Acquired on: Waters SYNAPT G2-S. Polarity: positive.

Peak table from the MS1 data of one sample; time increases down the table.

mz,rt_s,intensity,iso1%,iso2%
213.146,648,8.8e2,-,-
347.131,648,4.6e2,-,-
302.079,648,3.9e2,-,-
289.157,648,3.8e2,-,-
277.105,648,3.5e2,-,-
631.275,648,3.4e2,-,-
259.116,648,3.0e2,-,-
468.806,648,2.8e2,-,-
400.216,648,2.8e2,-,-
274.796,648,2.4e2,-,-
279.094,653,1.5e3,-,-
383.126,653,8.0e2,-,-
224.029,653,6.8e2,-,-
243.885,653,6.0e2,-,-
260.897,653,4.8e2,-,-
285.131,653,4.7e2,-,-
828.716,653,4.3e2,-,-
803.648,653,3.8e2,-,-
218.835,653,3.7e2,-,-
164.107,653,3.7e2,-,-
141.104,653,3.6e2,-,-
494.814,653,3.4e2,-,-
505.166,653,3.3e2,-,-
161.108,653,3.3e2,-,-
520.818,653,3.0e2,-,-
672.770,653,2.9e2,-,-
844.690,653,2.7e2,-,-
268.850,656,7.9e2,-,-
284.826,656,3.6e2,-,-
634.874,656,3.6e2,-,-
692.747,656,2.5e2,-,-
155.154,656,2.4e2,-,-
312.261,656,2.1e2,-,-
245.100,660,9.4e2,-,-
149.023,660,7.1e2,-,-
143.981,660,4.7e2,-,-
149.085,660,4.4e2,-,-
227.124,660,4.0e2,-,-
540.799,660,3.5e2,-,-
153.114,660,3.2e2,-,-
185.890,660,3.1e2,-,-
343.173,660,2.8e2,-,-
409.272,664,1.6e3,-,-
553.380,664,1.2e3,-,-
136.113,664,6.3e2,-,-
449.199,664,6.1e2,-,-
313.235,664,4.8e2,-,-
342.861,664,3.7e2,-,-
572.746,664,3.4e2,-,-
166.135,664,2.6e2,-,-
165.049,664,2.5e2,-,-
188.130,664,2.5e2,-,-
220.112,668,7.5e2,-,-
152.119,668,7.0e2,-,-
452.831,668,5.0e2,-,-
642.813,668,4.1e2,-,-
258.279,668,3.6e2,-,-
559.093,668,3.4e2,-,-
493.227,668,3.0e2,-,-
353.208,668,2.7e2,-,-
431.393,668,2.6e2,-,-
119.089,668,2.2e2,-,-
188.120,668,2.2e2,-,-
273.095,673,1.9e3,21,-
250.868,673,6.9e2,-,-
178.134,673,4.3e2,-,-
137.071,673,3.9e2,-,-
640.818,673,3.7e2,-,-
465.168,673,3.5e2,-,-
142.985,673,3.1e2,-,-
156.081,673,3.0e2,-,-
245.881,673,3.0e2,-,-
241.177,673,2.6e2,-,-
832.686,673,2.6e2,-,-
162.965,673,2.6e2,-,-
725.297,673,2.3e2,-,-
144.928,676,5.9e2,-,-
187.095,676,4.8e2,-,-
157.084,676,4.0e2,-,-
834.745,676,3.5e2,-,-
221.115,676,2.9e2,-,-
207.125,676,2.5e2,-,-
509.200,676,2.5e2,-,-
304.300,681,5.4e2,-,-
204.124,681,3.5e2,-,-
376.217,681,3.4e2,-,-
357.147,684,2.0e3,20,-
230.143,684,9.1e2,-,-
261.129,684,6.4e2,-,-
766.760,684,4.4e2,-,-
817.667,684,3.9e2,-,-
175.099,684,3.6e2,-,-
580.423,684,3.2e2,-,-
182.128,684,3.0e2,-,-
152.107,684,2.6e2,-,-
582.401,688,1.0e3,-,-
301.165,688,6.2e2,-,-
144.081,688,5.4e2,-,-
614.809,688,5.0e2,-,-
175.133,688,4.7e2,-,-
108.081,688,4.5e2,-,-
256.264,688,3.7e2,-,-
179.119,688,3.6e2,-,-
676.769,688,3.1e2,-,-
192.125,688,2.6e2,-,-
373.121,693,1.2e3,-,-
162.103,693,9.0e2,-,-
382.317,693,4.6e2,-,-
556.773,693,3.8e2,-,-
174.103,693,3.5e2,-,-
218.920,693,3.3e2,-,-
488.873,693,2.7e2,-,-
444.244,693,2.4e2,-,-
684.793,693,2.2e2,-,-
802.801,696,5.3e2,-,-
149.108,696,5.1e2,-,-
355.152,696,5.0e2,-,-
284.823,696,4.9e2,-,-
318.122,696,4.6e2,-,-
505.168,696,3.9e2,-,-
203.130,696,3.8e2,-,-
546.815,696,3.6e2,-,-
305.154,696,3.4e2,-,-
164.144,696,3.0e2,-,-
136.076,696,3.0e2,-,-
108.949,696,2.9e2,-,-
185.889,696,2.3e2,-,-
266.842,696,2.3e2,-,-
271.188,701,8.0e2,-,-
640.818,701,6.4e2,-,-
389.093,701,4.9e2,-,-
371.127,701,4.4e2,-,-
761.563,701,4.2e2,-,-
284.295,701,3.2e2,-,-
190.134,701,2.9e2,-,-
168.139,701,2.9e2,-,-
377.179,701,2.5e2,-,-
541.121,704,2.0e3,-,-
706.127,704,8.9e2,-,-
178.123,704,7.2e2,-,-
350.255,704,6.2e2,-,-
151.124,704,4.6e2,-,-
322.868,704,3.7e2,-,-
286.952,704,3.6e2,-,-
164.083,704,3.4e2,-,-
164.128,704,3.2e2,-,-
369.298,704,3.1e2,-,-
403.357,704,3.0e2,-,-
604.783,704,2.3e2,-,-
705.130,709,1.8e3,39,56
301.075,709,1.5e3,-,-
361.147,709,1.5e3,-,-
611.420,709,1.2e3,-,-
185.115,709,8.6e2,-,-
377.121,709,7.7e2,-,-
145.105,709,3.8e2,-,-
289.154,709,3.7e2,-,-
681.272,709,3.5e2,-,-
698.773,709,3.5e2,-,-
829.729,709,3.3e2,-,-
178.097,709,2.6e2,-,-
550.629,713,4.9e2,-,-
114.092,713,3.9e2,-,-
126.088,713,3.4e2,-,-
249.047,713,3.1e2,-,-
818.678,713,3.0e2,-,-
171.150,716,1.7e3,-,-
426.827,716,3.9e2,-,-
135.092,716,3.9e2,-,-
834.733,716,3.7e2,-,-
150.129,716,2.8e2,-,-
215.126,721,2.3e3,-,-
136.022,721,6.9e2,-,-
164.119,721,6.8e2,-,-
216.128,721,6.5e2,-,-
149.082,721,5.7e2,-,-
177.113,721,4.9e2,-,-
152.082,721,4.0e2,-,-
190.109,721,3.8e2,-,-
172.095,721,3.1e2,-,-
221.077,721,2.9e2,-,-
742.755,721,2.8e2,-,-
165.139,721,2.6e2,-,-
273.167,724,1.8e3,-,-
174.128,724,1.1e3,-,-
122.097,724,9.2e2,-,-
818.773,724,5.1e2,-,-
520.820,724,4.0e2,-,-
489.190,724,3.7e2,-,-
221.116,724,3.3e2,-,-
802.794,729,4.9e2,-,-
135.004,729,4.8e2,-,-
393.298,729,4.7e2,-,-
350.265,729,4.4e2,-,-
184.985,729,3.5e2,-,-
608.786,729,2.9e2,-,-
317.049,729,2.7e2,-,-
355.069,733,6.4e2,-,-
227.126,733,4.3e2,-,-
776.793,733,3.7e2,-,-
204.113,733,3.5e2,-,-
414.215,733,2.9e2,-,-
192.113,733,2.8e2,-,-
639.219,738,9.6e2,-,-
315.178,738,7.8e2,-,-
640.444,738,7.7e2,-,-
638.214,738,6.4e2,-,-
303.106,738,6.2e2,-,-
215.089,738,5.8e2,-,-
259.116,738,5.4e2,-,-
666.815,738,3.9e2,-,-
164.128,738,3.6e2,-,-
468.808,738,3.6e2,-,-
285.134,738,3.5e2,-,-
624.758,738,3.2e2,-,-
274.173,738,2.8e2,-,-
273.131,738,1.8e2,-,-
125.108,741,1.5e3,-,-
845.699,741,4.9e2,-,-
175.132,741,4.8e2,-,-
194.129,741,4.3e2,-,-
243.125,741,4.1e2,-,-
191.130,741,4.0e2,-,-
274.170,741,3.8e2,-,-
368.425,741,3.6e2,-,-
153.103,741,3.3e2,-,-
252.873,741,3.1e2,-,-
241.177,741,3.0e2,-,-
359.204,741,2.9e2,-,-
172.112,741,2.2e2,-,-
123.092,744,1.6e3,-,-
402.362,744,5.3e2,-,-
803.650,744,4.2e2,-,-
631.275,744,4.0e2,-,-
181.072,744,3.6e2,-,-
165.102,744,3.6e2,-,-
167.079,744,3.3e2,-,-
766.748,744,2.9e2,-,-
509.200,744,2.8e2,-,-
160.902,744,2.8e2,-,-
104.954,744,2.5e2,-,-
336.130,744,2.2e2,-,-
606.780,749,5.3e2,-,-
147.092,749,4.9e2,-,-
154.098,749,4.6e2,-,-
325.273,749,3.1e2,-,-
292.072,749,2.9e2,-,-
378.123,749,2.9e2,-,-
312.260,749,2.5e2,-,-
187.126,753,1.4e3,-,-
145.955,753,9.6e2,-,-
230.146,753,7.2e2,-,-
114.894,753,5.5e2,-,-
121.040,753,5.0e2,-,-
318.125,753,4.7e2,-,-
155.156,753,4.2e2,-,-
329.230,753,4.0e2,-,-
229.105,753,3.9e2,-,-
257.100,753,3.3e2,-,-
562.797,753,2.3e2,-,-
138.103,758,9.6e2,-,-
135.092,758,3.7e2,-,-
133.975,758,3.5e2,-,-
150.977,758,3.5e2,-,-
431.392,758,2.5e2,-,-
313.164,758,2.1e2,-,-
126.092,758,2.0e2,-,-
301.161,761,6.6e2,-,-
264.844,761,6.4e2,-,-
230.248,761,6.1e2,-,-
249.048,761,4.3e2,-,-
549.194,761,4.3e2,-,-
353.208,761,4.2e2,-,-
725.296,761,3.6e2,-,-
134.097,761,3.5e2,-,-
164.107,761,3.0e2,-,-
128.955,761,2.9e2,-,-
202.134,761,2.4e2,-,-
141.104,761,2.3e2,-,-
394.346,766,1.6e3,-,-
354.285,766,6.7e2,-,-
669.963,766,5.3e2,-,-
318.121,766,5.2e2,-,-
621.272,766,4.6e2,-,-
355.284,766,4.5e2,-,-
201.112,766,4.5e2,-,-
152.022,766,4.4e2,-,-
139.915,766,4.3e2,-,-
669.466,766,3.9e2,-,-
322.870,766,3.8e2,-,-
444.243,766,2.8e2,-,-
609.263,766,2.6e2,-,-
177.102,766,2.5e2,-,-
352.100,766,2.4e2,-,-
248.871,769,9.6e2,-,-
166.098,769,7.5e2,-,-
445.167,769,5.9e2,-,-
259.915,769,5.2e2,-,-
401.141,769,4.2e2,-,-
179.118,769,4.0e2,-,-
758.727,769,3.8e2,-,-
421.232,769,3.4e2,-,-
642.828,769,2.5e2,-,-
112.896,773,9.4e2,-,-
137.108,773,7.8e2,-,-
158.097,773,7.8e2,-,-
271.151,773,7.3e2,-,-
485.304,773,4.9e2,-,-
180.113,773,4.6e2,-,-
469.328,773,4.5e2,-,-
178.099,773,3.5e2,-,-
152.083,773,3.5e2,-,-
240.003,773,3.5e2,-,-
681.276,773,3.1e2,-,-
684.200,773,3.1e2,-,-
818.674,773,3.1e2,-,-
171.100,778,1.5e3,-,-
111.092,778,9.6e2,-,-
150.103,778,9.0e2,-,-
195.123,778,5.6e2,-,-
178.134,778,4.9e2,-,-
347.131,778,4.6e2,-,-
258.280,778,4.6e2,-,-
280.097,778,4.5e2,-,-
149.108,778,4.5e2,-,-
139.098,778,4.3e2,-,-
414.213,778,3.9e2,-,-
399.177,781,5.8e2,-,-
465.172,781,5.4e2,-,-
305.157,781,4.3e2,-,-
845.703,781,3.9e2,-,-
656.789,781,3.7e2,-,-
188.119,781,3.6e2,-,-
289.155,781,3.6e2,-,-
138.092,781,3.5e2,-,-
637.245,781,3.3e2,-,-
232.897,786,1.7e3,-,-
179.064,786,1.2e3,-,-
483.178,786,1.0e3,-,-
109.077,786,8.0e2,-,-
163.098,786,7.1e2,-,-
234.894,786,7.1e2,-,-
139.124,786,4.5e2,-,-
133.077,786,4.5e2,-,-
103.076,786,4.2e2,-,-
302.080,786,3.9e2,-,-
631.271,786,3.8e2,-,-
630.784,786,3.8e2,-,-
166.109,786,3.8e2,-,-
593.221,786,2.9e2,-,-
590.805,786,2.4e2,-,-
802.796,789,2.5e3,-,-
125.083,789,2.3e3,-,-
818.771,789,2.2e3,-,-
274.873,789,2.1e3,-,-
650.850,789,1.9e3,-,-
750.785,789,1.8e3,-,-
478.836,789,1.8e3,-,-
410.849,789,1.6e3,-,-
682.798,789,1.5e3,22,-
467.204,789,1.4e3,-,-
190.912,789,1.3e3,-,-
546.822,789,1.2e3,-,-
326.887,789,1.2e3,-,-
614.809,789,1.1e3,-,-
792.764,789,1.1e3,-,-
260.898,789,1.1e3,-,-
452.833,789,9.6e2,-,-
396.873,789,8.1e2,-,-
342.860,789,8.0e2,-,-
384.845,789,8.0e2,-,-
740.752,789,7.9e2,-,-
124.923,789,7.6e2,-,-
656.796,789,7.1e2,-,-
588.808,789,6.4e2,-,-
698.774,789,6.3e2,-,-
834.739,789,6.1e2,-,-
726.779,789,5.0e2,-,-
438.855,789,4.9e2,-,-
448.886,789,4.5e2,-,-
468.804,789,4.5e2,-,-
831.679,789,4.2e2,-,-
386.844,789,4.2e2,-,-
556.857,789,4.1e2,-,-
768.755,789,3.9e2,-,-
412.848,789,3.8e2,-,-
123.941,789,3.7e2,-,-
285.132,789,3.6e2,-,-
370.868,789,3.5e2,-,-
426.825,789,3.3e2,-,-
824.711,789,3.1e2,-,-
828.716,789,2.3e2,-,-
582.861,794,2.5e3,-,-
514.874,794,2.4e3,-,-
718.837,794,2.4e3,-,-
165.114,794,2.1e3,-,-
174.938,794,2.0e3,-,-
530.848,794,2.0e3,-,-
194.118,794,2.0e3,-,-
666.822,794,2.0e3,-,-
